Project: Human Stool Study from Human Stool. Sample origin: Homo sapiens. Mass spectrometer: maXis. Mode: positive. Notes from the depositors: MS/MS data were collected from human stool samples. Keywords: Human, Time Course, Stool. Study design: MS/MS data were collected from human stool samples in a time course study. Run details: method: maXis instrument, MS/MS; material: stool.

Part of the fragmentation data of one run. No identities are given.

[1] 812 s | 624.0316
{"Mz": [622.029, 558.014, 540.004, 477.989, 475.991, 393.971], "height": [100, 8, 15, 7, 4, 5]}

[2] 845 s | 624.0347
{"Mz": [624.037, 622.028, 558.017, 540.007, 477.988, 415.970], "height": [5, 100, 4, 16, 5, 4]}

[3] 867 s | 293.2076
{"Mz": [293.206, 276.082, 264.162, 249.230, 247.967, 245.183, 244.956, 229.958, 222.101, 221.882, 217.185, 212.891, 209.880, 194.989, 193.170, 191.109, 175.155, 169.048, 168.837, 165.872, 164.987, 160.126, 159.084, 157.969, 151.997, 136.927, 135.969, 133.970, 133.102, 122.047, 118.962, 117.958, 115.963, 114.968, 97.954, 95.085], "height": [10, 9, 8, 10, 17, 10, 9, 14, 8, 8, 9, 11, 11, 8, 10, 8, 8, 10, 10, 8, 10, 8, 9, 9, 8, 8, 8, 8, 9, 9, 8, 24, 100, 11, 11, 10]}

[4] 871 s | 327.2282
{"Mz": [327.227, 325.214, 285.297, 280.847, 277.021, 261.891, 259.092, 256.889, 249.968, 245.890, 245.034, 243.139, 240.891, 233.897, 230.871, 217.883, 217.068, 215.890, 212.877, 212.042, 210.891, 209.891, 207.179, 195.142, 184.989, 176.978, 176.917, 174.989, 173.123, 147.104, 133.098, 131.002, 120.958, 115.966, 100.114, 98.962], "height": [100, 14, 16, 13, 13, 30, 13, 14, 16, 14, 16, 15, 14, 19, 13, 13, 13, 19, 17, 15, 25, 14, 19, 13, 15, 21, 15, 19, 13, 13, 13, 13, 13, 13, 19, 14]}

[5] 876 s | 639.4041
{"Mz": [639.406, 636.257, 597.433, 534.741, 505.307, 478.992, 472.955, 446.979, 405.293, 373.200, 365.137, 360.221, 359.217, 357.190, 353.010, 343.228, 337.166, 336.192, 335.117, 327.238, 323.213, 312.972, 308.197, 307.232, 301.140, 291.094, 280.866, 269.900, 263.036, 253.074, 214.816, 200.093, 187.009, 185.007, 149.027, 111.042], "height": [100, 9, 8, 9, 10, 10, 9, 9, 8, 10, 8, 8, 16, 8, 8, 11, 12, 12, 10, 22, 9, 10, 9, 9, 17, 9, 9, 10, 8, 9, 9, 10, 8, 8, 15, 9]}

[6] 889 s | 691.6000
{"Mz": [691.597, 689.546, 689.387, 643.518, 633.117, 534.635, 532.821, 528.019, 483.378, 479.210, 472.273, 393.747, 393.238, 391.195, 365.119, 358.996, 358.145, 357.224, 352.256, 351.251, 339.224, 337.213, 332.224, 330.101, 323.249, 322.246, 321.280, 321.240, 310.144, 302.822, 301.178, 271.160, 174.990, 169.020, 123.954, 123.117], "height": [100, 10, 9, 9, 8, 8, 8, 7, 7, 7, 6, 7, 6, 7, 7, 7, 7, 6, 9, 18, 7, 7, 7, 7, 10, 29, 13, 96, 7, 6, 6, 9, 7, 6, 7, 10]}

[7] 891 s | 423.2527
{"Mz": [421.312, 377.218, 359.210, 341.196, 213.041, 209.082, 203.019, 201.043, 200.031, 199.023, 199.002, 195.066, 191.012, 191.006, 189.005, 187.030, 185.012, 184.987, 181.051, 176.987, 175.993, 174.991, 173.010, 170.996, 167.038, 158.994, 157.014, 156.980, 155.001, 153.020, 143.001, 139.007, 130.999, 128.983, 116.971, 98.962], "height": [56, 53, 40, 42, 42, 33, 50, 45, 37, 71, 57, 42, 30, 49, 99, 45, 92, 35, 54, 39, 30, 87, 100, 87, 86, 86, 30, 60, 30, 38, 36, 29, 32, 30, 34, 32]}

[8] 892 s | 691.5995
{"Mz": [691.595, 647.426, 643.487, 635.325, 549.691, 441.274, 406.290, 403.346, 385.231, 373.231, 365.266, 365.204, 363.150, 362.249, 361.195, 360.261, 359.218, 357.137, 353.245, 351.246, 341.204, 327.225, 327.182, 323.242, 322.285, 322.243, 321.240, 270.032, 268.037, 261.108, 208.070, 202.239, 164.980, 155.014, 124.080, 103.041], "height": [100, 6, 6, 6, 9, 6, 6, 6, 7, 6, 16, 6, 6, 6, 6, 8, 6, 6, 6, 16, 5, 13, 6, 6, 6, 20, 71, 6, 6, 7, 8, 7, 6, 7, 6, 7]}

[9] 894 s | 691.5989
{"Mz": [691.600, 688.547, 659.949, 649.264, 609.009, 579.525, 550.997, 498.388, 498.152, 462.424, 397.254, 378.337, 360.217, 351.320, 351.247, 347.189, 327.218, 322.243, 321.240, 316.987, 311.293, 311.150, 309.200, 283.976, 281.219, 264.269, 253.226, 246.071, 235.102, 208.985, 155.009, 133.094, 124.087, 123.117, 123.055, 76.896], "height": [100, 10, 12, 11, 12, 12, 11, 12, 12, 13, 13, 11, 12, 12, 15, 14, 13, 23, 92, 11, 10, 11, 11, 15, 12, 10, 10, 10, 13, 11, 18, 10, 11, 12, 13, 12]}

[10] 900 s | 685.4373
{"Mz": [685.433, 683.413, 667.636, 649.619, 605.785, 555.195, 479.271, 457.287, 441.294, 441.215, 416.271, 407.056, 405.225, 395.050, 361.210, 351.242, 345.247, 340.217, 339.210, 338.778, 335.125, 320.233, 316.283, 312.294, 298.274, 298.188, 296.241, 289.939, 280.094, 267.887, 253.251, 229.061, 223.092, 202.084, 184.080, 154.125], "height": [100, 18, 9, 9, 12, 10, 13, 9, 10, 9, 9, 10, 9, 9, 11, 11, 10, 9, 10, 11, 10, 10, 9, 11, 11, 9, 9, 9, 9, 9, 9, 10, 11, 13, 10, 21]}

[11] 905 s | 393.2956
{"Mz": [393.300, 348.906, 331.170, 314.179, 313.161, 241.079, 213.047, 209.084, 207.076, 199.004, 197.045, 195.070, 193.040, 189.005, 185.009, 184.985, 181.050, 174.989, 173.008, 170.995, 169.018, 167.033, 158.994, 158.018, 157.015, 156.979, 155.032, 150.027, 149.023, 145.016, 144.959, 143.001, 138.979, 131.000, 121.033, 116.973], "height": [10, 11, 12, 10, 14, 10, 18, 24, 9, 27, 15, 10, 17, 20, 19, 23, 15, 57, 38, 35, 9, 20, 37, 12, 19, 12, 10, 24, 100, 17, 9, 17, 9, 31, 10, 19]}

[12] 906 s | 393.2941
{"Mz": [349.221, 332.190, 331.179, 313.162, 309.132, 231.052, 229.072, 209.084, 203.019, 201.027, 196.066, 195.066, 189.006, 187.028, 185.014, 184.983, 183.121, 181.120, 181.026, 179.020, 174.989, 173.010, 171.991, 170.996, 162.095, 158.996, 158.973, 157.011, 156.978, 155.034, 149.045, 149.023, 140.987, 130.997, 126.969, 84.052], "height": [10, 8, 24, 22, 10, 14, 10, 16, 35, 7, 7, 25, 40, 10, 17, 15, 9, 8, 8, 7, 23, 34, 9, 36, 8, 21, 8, 12, 18, 10, 9, 100, 8, 15, 11, 9]}

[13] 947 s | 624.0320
{"Mz": [622.027, 558.015, 540.005, 477.990, 393.971], "height": [100, 7, 19, 9, 6]}

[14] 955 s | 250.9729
{"Mz": [230.893, 229.907, 226.930, 222.908, 213.100, 211.883, 208.928, 206.927, 206.879, 204.973, 198.015, 190.933, 190.880, 188.890, 187.145, 186.925, 185.923, 182.933, 170.952, 164.024, 152.945, 147.092, 144.884, 137.132, 135.047, 133.970, 131.974, 127.862, 117.959, 116.967, 115.959, 113.965, 108.046, 99.989, 97.991, 84.890], "height": [11, 10, 12, 16, 11, 11, 11, 12, 11, 13, 12, 15, 12, 12, 11, 10, 23, 10, 10, 14, 19, 15, 12, 13, 11, 59, 10, 12, 27, 18, 100, 30, 11, 10, 17, 14]}

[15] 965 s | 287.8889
{"Mz": [257.042, 255.913, 250.915, 246.164, 236.877, 228.893, 226.894, 223.942, 219.864, 217.871, 215.899, 214.918, 208.882, 202.872, 200.870, 197.888, 190.874, 188.875, 180.887, 174.901, 173.861, 172.862, 170.867, 162.877, 161.895, 145.860, 143.853, 143.096, 139.991, 131.974, 129.907, 128.894, 128.870, 127.864, 123.086, 113.963], "height": [12, 14, 15, 12, 22, 12, 100, 15, 13, 19, 19, 16, 57, 19, 20, 19, 43, 20, 21, 47, 21, 50, 13, 22, 13, 16, 14, 18, 14, 21, 16, 21, 17, 20, 15, 34]}

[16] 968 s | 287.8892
{"Mz": [276.869, 275.891, 248.899, 236.880, 228.870, 226.893, 220.896, 219.895, 218.869, 212.929, 210.938, 208.883, 202.874, 201.866, 200.859, 199.885, 196.884, 192.911, 191.904, 190.871, 180.889, 179.124, 174.899, 172.860, 171.867, 162.878, 157.898, 156.870, 152.957, 143.888, 136.978, 113.962, 113.871, 111.974, 93.038, 78.961], "height": [13, 20, 14, 13, 13, 98, 24, 13, 20, 13, 15, 77, 13, 30, 18, 28, 13, 13, 13, 100, 23, 13, 22, 52, 28, 31, 15, 16, 13, 13, 13, 16, 16, 15, 14, 13]}

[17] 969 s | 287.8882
{"Mz": [285.808, 279.811, 267.195, 254.886, 237.902, 229.088, 226.894, 218.870, 208.884, 207.883, 207.127, 206.888, 201.868, 201.056, 200.869, 196.901, 190.873, 189.877, 180.885, 180.233, 174.899, 172.861, 166.808, 156.887, 149.010, 147.114, 146.904, 145.894, 144.867, 143.051, 143.001, 135.045, 130.987, 128.891, 115.960, 113.963], "height": [17, 16, 14, 18, 15, 15, 100, 22, 50, 16, 15, 19, 20, 16, 31, 15, 87, 16, 17, 16, 39, 85, 17, 30, 15, 14, 23, 15, 15, 17, 15, 15, 17, 14, 16, 40]}

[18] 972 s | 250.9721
{"Mz": [227.961, 220.901, 207.050, 203.939, 203.831, 194.973, 192.901, 188.963, 184.142, 182.049, 180.930, 175.116, 170.956, 167.924, 162.887, 160.980, 157.913, 153.920, 152.974, 152.966, 151.977, 149.982, 149.905, 135.989, 134.972, 133.968, 133.908, 131.974, 118.949, 116.962, 116.928, 115.959, 114.966, 113.963, 101.053, 99.985], "height": [10, 6, 5, 6, 6, 6, 6, 5, 6, 6, 6, 7, 5, 6, 5, 6, 6, 5, 6, 6, 6, 6, 5, 7, 7, 37, 6, 6, 6, 12, 6, 100, 9, 12, 5, 6]}

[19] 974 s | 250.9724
{"Mz": [232.982, 232.906, 226.980, 217.132, 211.979, 203.939, 200.927, 199.863, 199.001, 191.940, 190.873, 186.935, 184.922, 178.942, 174.008, 171.927, 169.874, 167.917, 162.979, 160.074, 152.947, 151.983, 145.932, 133.970, 132.958, 129.024, 128.875, 125.030, 117.124, 116.958, 115.960, 114.970, 113.964, 102.856, 99.959, 97.994], "height": [5, 5, 5, 5, 4, 4, 6, 4, 5, 5, 5, 5, 5, 4, 5, 5, 4, 7, 6, 5, 7, 4, 6, 35, 5, 4, 4, 4, 6, 9, 100, 6, 14, 5, 5, 5]}

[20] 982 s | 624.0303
{"Mz": [622.028, 540.006, 477.989, 475.995, 455.990, 393.968], "height": [100, 12, 6, 6, 4, 5]}

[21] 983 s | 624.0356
{"Mz": [622.029, 558.014, 540.005, 477.990], "height": [100, 5, 15, 5]}

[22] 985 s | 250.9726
{"Mz": [227.949, 225.895, 208.941, 205.879, 204.944, 203.940, 198.922, 190.949, 186.949, 185.931, 185.014, 180.919, 179.968, 168.925, 163.017, 162.927, 160.907, 157.035, 154.982, 150.936, 146.964, 145.014, 134.982, 133.971, 117.997, 117.964, 116.962, 115.987, 115.960, 113.963, 111.010, 107.089, 99.987, 98.987, 98.964, 97.990], "height": [6, 6, 7, 6, 6, 6, 6, 7, 7, 10, 6, 9, 9, 12, 6, 6, 7, 6, 6, 11, 6, 8, 6, 32, 6, 6, 9, 12, 100, 18, 6, 7, 8, 6, 7, 10]}

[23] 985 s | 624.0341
{"Mz": [622.029, 558.014, 540.005, 477.992, 413.978, 393.968], "height": [100, 8, 18, 9, 5, 6]}

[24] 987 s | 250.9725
{"Mz": [238.890, 237.911, 227.958, 213.963, 211.880, 209.951, 206.909, 203.936, 190.941, 189.001, 183.902, 183.102, 175.911, 174.905, 174.880, 169.895, 168.923, 167.918, 165.115, 155.971, 151.978, 145.013, 134.966, 133.968, 131.969, 117.995, 117.960, 116.963, 115.959, 114.985, 113.963, 112.920, 107.079, 98.974, 97.990, 95.876], "height": [7, 8, 11, 8, 9, 9, 8, 11, 8, 7, 8, 7, 7, 7, 7, 7, 8, 23, 7, 9, 7, 7, 7, 45, 7, 8, 13, 7, 100, 12, 13, 7, 9, 7, 7, 8]}

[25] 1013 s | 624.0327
{"Mz": [622.028, 558.017, 540.006, 477.987, 455.982, 393.970], "height": [100, 6, 16, 9, 4, 5]}

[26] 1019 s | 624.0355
{"Mz": [622.029, 558.017, 540.008, 477.989, 455.990, 413.974, 393.969], "height": [100, 7, 16, 7, 4, 5, 4]}

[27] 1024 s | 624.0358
{"Mz": [622.029, 558.012, 540.003, 477.989, 475.995, 455.991, 393.972], "height": [100, 7, 15, 7, 6, 5, 4]}

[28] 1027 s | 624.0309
{"Mz": [622.029, 558.022, 540.005, 477.988, 475.993, 393.970], "height": [100, 6, 16, 6, 5, 5]}

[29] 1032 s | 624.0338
{"Mz": [622.028, 558.016, 540.006, 477.990, 475.987], "height": [100, 5, 17, 7, 5]}

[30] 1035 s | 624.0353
{"Mz": [622.028, 558.014, 540.005, 477.990, 455.984], "height": [100, 9, 15, 6, 6]}

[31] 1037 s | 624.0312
{"Mz": [624.031, 622.030, 558.015, 541.010, 540.006, 477.989, 475.996, 393.970], "height": [5, 100, 7, 4, 15, 7, 4, 5]}

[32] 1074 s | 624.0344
{"Mz": [622.029, 558.012, 540.006, 477.988], "height": [100, 5, 14, 6]}

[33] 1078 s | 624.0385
{"Mz": [622.028, 558.013, 540.005, 477.988, 455.989, 415.971, 351.958, 329.957], "height": [100, 5, 12, 9, 6, 7, 4, 4]}

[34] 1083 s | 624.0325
{"Mz": [622.030, 558.018, 540.005, 477.985, 393.966], "height": [100, 5, 16, 6, 7]}

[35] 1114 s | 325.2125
{"Mz": [325.215, 323.203, 285.274, 285.182, 275.267, 266.198, 258.909, 251.917, 245.881, 243.876, 238.874, 235.894, 233.899, 230.872, 227.024, 226.166, 222.860, 220.875, 216.982, 210.880, 202.857, 198.146, 192.904, 177.168, 174.990, 168.984, 159.970, 157.005, 151.033, 149.141, 149.023, 141.072, 137.133, 133.102, 117.066, 115.965], "height": [100, 13, 19, 14, 9, 9, 9, 8, 9, 16, 9, 13, 15, 14, 9, 9, 9, 10, 9, 11, 12, 8, 11, 9, 9, 9, 10, 12, 10, 9, 44, 9, 8, 8, 11, 19]}

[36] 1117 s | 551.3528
{"Mz": [551.354, 521.797, 425.213, 416.161, 402.017, 374.037, 357.828, 339.176, 328.225, 328.174, 327.226, 323.281, 313.988, 297.292, 287.142, 274.924, 272.117, 271.144, 265.112, 250.179, 247.169, 228.129, 203.000, 199.099, 199.026, 195.064, 188.999, 185.014, 182.022, 179.156, 168.003, 162.969, 162.910, 156.010, 136.091, 124.001], "height": [100, 7, 6, 6, 7, 7, 9, 8, 7, 6, 8, 7, 6, 7, 7, 6, 6, 6, 7, 6, 7, 6, 6, 8, 6, 6, 6, 6, 7, 6, 6, 7, 6, 6, 6, 7]}

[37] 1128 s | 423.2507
{"Mz": [377.220, 359.207, 341.192, 339.186, 229.073, 213.038, 203.022, 201.021, 199.025, 198.998, 195.067, 191.003, 189.005, 187.027, 185.008, 184.986, 181.051, 176.999, 176.988, 174.990, 173.010, 172.991, 170.993, 169.031, 169.010, 167.037, 158.995, 157.019, 156.984, 155.011, 153.018, 145.015, 143.001, 141.019, 131.000, 116.981], "height": [75, 45, 35, 33, 43, 42, 30, 51, 40, 56, 51, 36, 100, 71, 71, 68, 37, 33, 62, 94, 71, 60, 76, 47, 32, 47, 66, 28, 33, 34, 35, 52, 39, 30, 35, 36]}

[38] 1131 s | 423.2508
{"Mz": [421.309, 379.211, 359.209, 341.201, 227.026, 203.018, 201.019, 199.025, 199.000, 197.064, 195.069, 191.004, 189.005, 187.029, 185.010, 184.984, 181.052, 177.006, 176.985, 174.990, 173.009, 172.988, 171.036, 170.996, 169.034, 169.004, 167.035, 167.012, 158.995, 157.013, 156.981, 153.024, 145.015, 142.998, 130.999, 98.972], "height": [18, 17, 29, 39, 16, 26, 22, 37, 28, 18, 31, 18, 100, 27, 62, 55, 25, 33, 20, 82, 54, 31, 23, 29, 26, 26, 27, 25, 63, 29, 19, 21, 23, 20, 23, 17]}

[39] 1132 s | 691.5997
{"Mz": [691.596, 677.218, 671.530, 587.341, 552.981, 524.999, 505.347, 476.368, 459.952, 428.099, 415.003, 373.312, 369.137, 368.839, 365.288, 361.205, 360.262, 359.214, 352.251, 351.245, 346.319, 340.166, 322.241, 321.239, 317.241, 299.256, 296.905, 261.217, 215.039, 213.980, 204.072, 194.973, 194.002, 151.148, 147.169, 121.081], "height": [100, 7, 6, 7, 6, 6, 6, 6, 8, 6, 10, 7, 6, 6, 6, 8, 7, 6, 7, 20, 9, 7, 19, 84, 7, 6, 6, 6, 7, 7, 7, 7, 8, 6, 7, 6]}

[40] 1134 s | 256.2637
{"Mz": [256.262, 234.904, 233.904, 228.891, 215.887, 215.224, 213.036, 212.894, 212.103, 210.882, 209.132, 207.064, 201.160, 192.873, 191.004, 185.980, 174.989, 174.893, 171.110, 170.998, 168.981, 163.965, 161.096, 161.069, 159.991, 159.112, 144.995, 143.084, 140.997, 130.074, 120.081, 118.962, 115.966, 106.945, 102.092, 95.087], "height": [100, 10, 17, 10, 11, 11, 11, 10, 10, 22, 10, 10, 10, 25, 12, 11, 25, 9, 11, 10, 10, 10, 17, 9, 11, 11, 9, 10, 9, 11, 10, 11, 11, 9, 10, 16]}
